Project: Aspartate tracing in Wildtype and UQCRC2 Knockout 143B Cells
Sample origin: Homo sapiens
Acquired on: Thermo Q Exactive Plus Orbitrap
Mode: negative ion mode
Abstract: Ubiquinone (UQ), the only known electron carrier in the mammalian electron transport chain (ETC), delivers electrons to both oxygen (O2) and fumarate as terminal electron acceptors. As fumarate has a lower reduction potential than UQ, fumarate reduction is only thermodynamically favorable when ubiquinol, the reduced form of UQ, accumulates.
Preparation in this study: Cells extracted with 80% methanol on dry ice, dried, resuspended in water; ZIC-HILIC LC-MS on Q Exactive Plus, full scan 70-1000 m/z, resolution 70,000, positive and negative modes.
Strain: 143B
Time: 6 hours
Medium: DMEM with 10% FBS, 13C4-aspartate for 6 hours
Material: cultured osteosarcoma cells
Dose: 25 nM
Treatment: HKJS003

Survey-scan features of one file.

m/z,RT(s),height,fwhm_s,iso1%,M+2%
98.023,600,2.1e5,166,-,-
275.021,600,2.1e5,10,12,-
116.006,600,1.9e5,15,-,-
72.992,600,1.3e5,15,-,-
625.934,600,7.3e4,24,-,-
279.034,600,6.8e4,10,-,-
274.025,600,5.1e4,11,-,-
168.102,600,5.1e4,100,-,-
157.128,600,4.9e4,6,-,-
603.965,600,4.6e4,16,-,-
152.070,600,3.8e4,6,-,-
331.947,600,3.7e4,10,-,-
545.967,600,3.6e4,19,-,-
274.140,600,3.5e4,15,-,-
90.026,600,3.3e4,10,-,-
406.034,600,3.3e4,55,-,-
214.189,600,2.9e4,7,-,-
254.936,600,2.8e4,15,-,-
144.073,600,2.8e4,31,-,-
481.166,600,2.6e4,19,-,-
133.007,601,1.6e5,10,-,-
125.899,601,9.3e4,9,-,-
141.018,601,4.5e4,28,-,-
495.182,601,3.7e4,16,-,-
268.915,601,3.2e4,13,-,-
97.064,601,3.0e4,10,-,-
290.981,601,2.8e4,9,-,-
238.976,602,1.1e5,13,-,-
626.934,602,2.9e4,19,55,-
87.007,603,1.8e5,36,-,-
723.910,603,9.1e4,16,-,-
181.059,603,3.7e4,13,-,-
336.875,603,3.3e4,54,-,-
278.037,603,2.5e4,9,-,-
289.032,603,1.9e5,14,-,-
242.990,603,2.6e4,10,-,-
409.145,604,8.6e4,21,-,-
232.902,604,5.1e4,61,-,-
156.102,604,3.6e4,17,-,-
236.096,604,2.7e4,17,-,-
527.956,605,2.5e5,20,26,18
501.877,605,6.4e4,16,-,-
625.946,605,6.2e4,22,-,-
340.203,605,4.3e4,28,-,-
281.978,606,1.7e5,13,-,-
423.161,606,1.4e5,20,-,-
189.003,606,1.0e5,13,-,-
125.898,606,9.6e4,6,-,-
157.128,606,6.2e4,17,-,-
256.909,606,4.3e4,10,-,-
109.028,606,3.9e4,31,-,-
387.009,606,3.8e4,13,-,-
401.924,606,2.6e4,16,-,-
277.032,606,1.3e5,13,-,-
321.063,606,8.1e4,9,10,-
565.010,606,4.5e4,16,-,-
403.900,606,2.9e4,15,-,-
170.996,607,2.2e5,125,-,-
339.199,607,1.9e5,45,-,-
297.152,607,1.8e5,23,16,-
265.147,607,1.8e5,68,16,-
96.959,607,1.3e5,17,-,-
535.037,607,1.1e5,12,-,-
203.066,607,1.1e5,16,-,-
303.960,607,8.5e4,13,-,-
401.937,607,6.4e4,16,-,-
263.475,607,6.4e4,16,-,-
99.007,607,6.4e4,28,-,-
194.899,607,5.6e4,42,-,-
237.901,607,4.3e4,20,-,-
176.889,607,3.5e4,38,-,-
379.955,607,3.5e4,14,-,-
81.044,607,3.3e4,10,-,-
219.035,607,3.1e4,6,-,-
305.924,607,2.7e4,16,-,-
309.174,607,2.5e4,25,-,-
116.927,609,1.8e5,10,-,-
132.055,609,1.2e5,6,-,-
406.004,609,9.6e4,13,-,-
299.014,609,7.4e4,13,-,-
179.883,609,6.6e4,47,-,-
394.846,609,6.0e4,28,-,-
282.020,609,5.8e4,12,-,-
369.010,609,5.8e4,9,-,-
114.935,609,5.7e4,35,-,-
255.912,609,5.4e4,13,-,-
395.129,609,4.9e4,22,-,-
92.024,609,4.8e4,4,-,-
120.055,609,4.7e4,15,-,-
100.039,609,4.3e4,16,-,-
499.900,609,4.1e4,13,-,-
278.981,609,3.7e4,9,-,-
341.945,609,3.2e4,13,-,-
201.037,609,3.2e4,10,-,-
198.892,609,3.1e4,15,-,-
491.085,609,2.9e4,16,-,-
99.018,609,2.8e4,15,-,-
285.018,609,2.8e4,7,-,-
119.034,609,2.7e4,16,-,-
523.859,609,2.3e4,15,-,-
139.006,610,1.0e5,50,-,-
272.000,610,6.8e4,12,-,-
157.115,610,6.4e4,7,-,-
110.974,610,5.8e4,87,-,-
95.024,610,4.8e4,63,-,-
323.934,610,4.0e4,12,-,-
215.128,610,4.0e4,79,-,-
156.935,610,3.7e4,9,-,-
211.169,610,3.5e4,16,-,-
77.968,610,3.2e4,7,-,-
421.911,610,3.2e4,15,-,-
165.054,610,2.8e4,6,-,-
255.250,610,2.4e4,175,-,-
317.098,610,2.5e4,13,-,-
437.176,612,6.0e4,39,-,-
226.995,612,5.8e4,10,-,-
186.084,612,3.5e4,6,-,-
182.058,612,3.2e4,12,-,-
127.050,612,3.2e4,20,-,-
108.020,612,2.8e4,7,-,-
296.869,612,6.4e4,44,-,-
323.028,612,3.3e4,19,-,-
308.978,612,2.4e4,16,-,-
125.899,613,9.1e4,10,-,-
570.061,613,5.0e4,16,-,-
685.006,613,8.7e4,13,19,-
197.894,614,1.5e5,51,-,-
314.880,614,1.4e5,42,-,-
149.008,614,8.6e4,13,-,-
157.115,614,7.1e4,9,-,-
289.115,614,5.6e4,10,-,-
120.055,614,5.3e4,6,-,-
193.064,614,4.9e4,15,-,-
96.965,614,4.2e4,9,-,-
354.838,614,3.2e4,22,-,-
120.044,614,3.1e4,7,-,-
92.024,614,2.9e4,6,-,-
153.054,614,2.8e4,12,-,-
82.040,614,2.8e4,9,-,-
587.029,615,4.2e4,16,-,-
107.035,616,1.7e5,7,-,-
152.985,616,7.7e4,17,-,-
148.050,616,5.3e4,6,-,-
127.013,616,3.5e4,39,-,-
137.034,616,3.4e4,19,-,-
166.086,616,2.9e4,7,-,-
454.838,616,3.5e4,51,-,-
319.043,617,1.0e5,16,-,-
136.995,617,3.3e4,79,-,-
198.892,617,3.3e4,22,-,-
123.080,617,3.1e4,17,-,-
156.102,617,2.9e4,51,-,-
150.055,617,2.7e4,6,-,-
356.861,619,7.3e4,48,-,-
135.970,619,2.6e4,7,-,-
133.086,619,2.5e4,6,-,-
362.050,620,8.0e4,13,-,-
478.921,621,2.8e4,16,-,-
262.962,622,3.5e4,13,-,-
574.920,622,2.4e4,13,-,-
349.053,623,1.1e5,16,10,-
125.899,623,1.1e5,13,-,-
476.958,623,3.6e4,12,-,-
480.999,623,2.7e4,15,-,-
519.051,623,2.6e4,13,-,-
96.971,623,2.5e4,6,-,-
109.064,623,2.5e4,6,-,-
199.000,623,2.4e4,6,-,-
378.981,623,6.6e4,14,-,-
601.243,623,3.9e4,19,33,-
289.086,623,3.2e4,15,-,-
566.105,623,2.5e4,15,-,-
356.999,625,1.6e5,15,9,-
563.112,625,8.7e4,10,22,-
615.258,625,7.4e4,15,41,-
489.076,625,6.9e4,13,-,-
114.934,625,6.6e4,10,-,-
569.238,625,3.6e4,17,30,-
325.065,625,3.1e4,13,-,-
156.138,625,3.0e4,23,-,-
186.157,625,2.6e4,23,-,-
261.026,625,2.5e4,13,-,-
473.081,625,2.5e4,15,-,-
523.057,625,2.5e4,16,-,-
427.075,625,2.3e4,15,-,-
260.025,625,7.2e4,15,-,-
643.290,625,4.8e4,17,33,-
358.947,625,4.5e4,15,-,-
416.965,625,4.0e4,14,-,-
398.955,625,2.4e4,20,-,-
629.274,626,1.1e5,13,31,7
136.042,626,1.0e5,16,-,-
443.016,626,9.7e4,15,-,-
461.027,626,3.7e4,13,-,-
144.073,626,3.2e4,6,-,-
423.042,626,3.0e4,13,-,-
501.227,626,2.8e4,15,35,-
134.864,626,2.7e4,7,-,-
153.054,626,2.6e4,10,-,-
307.096,626,5.5e4,12,-,-
